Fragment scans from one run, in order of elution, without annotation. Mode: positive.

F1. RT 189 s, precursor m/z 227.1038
strong (>30%): 100.9909 119.0014 139.0511 145.0172 161.0645 163.0280 183.0770 189.0436 207.0543
medium (5-30%): 117.0385 124.9911 126.0441 143.0035 152.0599 181.0387 187.0311 205.0909 227.1046

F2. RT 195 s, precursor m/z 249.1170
strong (>30%): 100.9911 145.0173 161.0640 163.0275 189.0434 207.0533 227.1034 233.0696 249.1164
medium (5-30%): 117.0378 139.0518 152.0586 174.0725 181.0370 183.0777 190.0482 205.0902 234.0718

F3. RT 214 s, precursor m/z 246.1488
strong (>30%): 228.1385 237.1432 246.1491
medium (5-30%): 148.0067 165.0339 166.0178 174.1033 183.1093 192.1171 201.1261 210.1325 215.1358 219.1331 224.1387
weak (<5%): 178.0949 184.0278 187.0984 202.1070

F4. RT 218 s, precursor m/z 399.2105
strong (>30%): 399.2085
medium (5-30%): 115.9598 133.0891 396.7020

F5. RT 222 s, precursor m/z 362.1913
strong (>30%): 177.1140 339.2184 362.1908

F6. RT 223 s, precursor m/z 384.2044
strong (>30%): 384.2035
medium (5-30%): 381.6921
weak (<5%): 80.9498 89.0612 133.0847 160.1117 177.1149 189.0499 221.1410 243.1205 251.0797 359.6853 381.1964

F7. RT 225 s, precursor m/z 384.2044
strong (>30%): 384.2050
medium (5-30%): 89.0611 277.0975 381.6929
weak (<5%): 133.0863 140.0719 163.0251 177.1118 189.0429 199.0969 381.1946

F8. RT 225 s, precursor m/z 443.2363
strong (>30%): 440.2271 443.2352
medium (5-30%): 133.0876 144.0785 196.1341 227.1769 233.0699 287.1480 305.1580 349.1852 437.2296 440.7281 441.3170

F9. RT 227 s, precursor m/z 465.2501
strong (>30%): 465.2485
medium (5-30%): 462.2417 462.7418
weak (<5%): 89.0569 133.0851 177.1127 233.0677 305.1536 349.1816 361.1827 393.2101 405.2115 437.2368 438.2421 440.2275 440.7303 449.2407 463.2432

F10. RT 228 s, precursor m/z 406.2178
strong (>30%): 406.2168
medium (5-30%): 89.0597 403.7085
weak (<5%): 133.0857 145.0196 161.0629 177.1122 189.0432 218.0965 233.0659 403.2045

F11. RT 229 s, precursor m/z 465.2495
strong (>30%): 463.3257 465.2488
medium (5-30%): 462.2370
weak (<5%): 393.2147 405.2058 462.7435 463.2588

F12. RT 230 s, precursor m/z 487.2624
strong (>30%): 487.2609
medium (5-30%): 484.2512 484.7558
weak (<5%): 89.0604 233.0746 261.1319 277.0984 305.1560 317.1552 349.1819 361.1842 393.2097 405.2085 437.2392 450.2429 462.2426 481.2551 485.2667

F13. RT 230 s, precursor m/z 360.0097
strong (>30%): 237.1441 293.6848 350.2280
medium (5-30%): 96.0815 114.0934 166.1562 208.1821 238.1439 246.1459 254.1711 265.1194 286.1756 293.1842 294.1841 341.2216 341.7243 350.7290 351.2289

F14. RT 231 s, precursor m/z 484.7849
strong (>30%): 89.0598 133.0883 187.0977 277.0935 349.1874 361.1812 437.2360 440.2253 449.2394 462.2406 481.2588
medium (5-30%): 265.0793 317.1536 396.1931 438.2401

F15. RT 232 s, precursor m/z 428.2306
strong (>30%): 428.2304
medium (5-30%): 425.2224
weak (<5%): 133.0878 177.1102 359.2282 426.2259

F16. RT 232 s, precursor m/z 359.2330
strong (>30%): 359.2335
medium (5-30%): 96.0809 224.1537 228.1386 237.1516 285.1851 293.6858 294.1845 350.2296 350.7288 357.1910
weak (<5%): 90.9763 332.2240

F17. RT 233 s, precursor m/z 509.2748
strong (>30%): 509.2742
medium (5-30%): 506.2650 506.7675
weak (<5%): 89.0601 133.0871 166.0895 261.1399 307.1072 321.1233 393.2140 394.2139 405.2144 437.2367 438.2357 449.2347 481.2589 493.2656 507.2706

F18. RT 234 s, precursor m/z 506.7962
strong (>30%): 133.0848 177.1055 281.0462 299.0569 305.1598 393.2145 437.2266 481.2555 505.2463

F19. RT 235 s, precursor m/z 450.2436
strong (>30%): 450.2442
medium (5-30%): 447.2382
weak (<5%): 89.0609 133.0852 249.1227 277.1017 447.7332 448.2326

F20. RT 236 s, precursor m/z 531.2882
strong (>30%): 531.2869
medium (5-30%): 528.2788
weak (<5%): 133.0863 166.0916 305.1602 393.2123 480.2417 481.2591 506.7631 528.7815 529.2842

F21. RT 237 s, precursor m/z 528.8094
strong (>30%): 261.1302

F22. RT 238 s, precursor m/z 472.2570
strong (>30%): 472.2560
weak (<5%): 89.0600 233.0667 447.7329 469.7441

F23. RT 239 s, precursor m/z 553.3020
strong (>30%): 553.3021
medium (5-30%): 550.2929
weak (<5%): 114.0902 166.0881 177.1120 244.2008 437.2329 493.2545 525.2787 537.2853 550.7978 551.2891

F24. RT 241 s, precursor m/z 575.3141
strong (>30%): 575.3144
medium (5-30%): 572.3026
weak (<5%): 80.9491 89.0600 305.1515 437.2475 493.2553 525.2870 572.7988 573.3077

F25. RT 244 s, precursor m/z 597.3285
strong (>30%): 597.3273
medium (5-30%): 594.3240 594.8177
weak (<5%): 133.0895 393.2152 525.2895 595.3231

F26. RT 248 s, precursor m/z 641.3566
strong (>30%): 641.3549
medium (5-30%): 602.0311 603.0214 638.3255
weak (<5%): 638.8536

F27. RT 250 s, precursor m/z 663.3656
strong (>30%): 663.3653
medium (5-30%): 622.0234 660.3526
weak (<5%): 89.0587

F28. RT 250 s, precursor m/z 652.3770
strong (>30%): 133.0864 177.1122 582.3184 650.3698

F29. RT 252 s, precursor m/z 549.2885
strong (>30%): 549.2880
weak (<5%): 547.2903

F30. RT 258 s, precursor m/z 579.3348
strong (>30%): 579.3351
medium (5-30%): 577.3237

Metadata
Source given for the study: Marine Sediment
Instrument: impact
Study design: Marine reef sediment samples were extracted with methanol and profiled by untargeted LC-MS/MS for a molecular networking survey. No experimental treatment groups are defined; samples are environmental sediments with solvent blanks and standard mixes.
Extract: 50% methanol
Material: marine reef sediment
Method: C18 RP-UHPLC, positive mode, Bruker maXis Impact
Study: SEED Sediment Samples Dec 2018
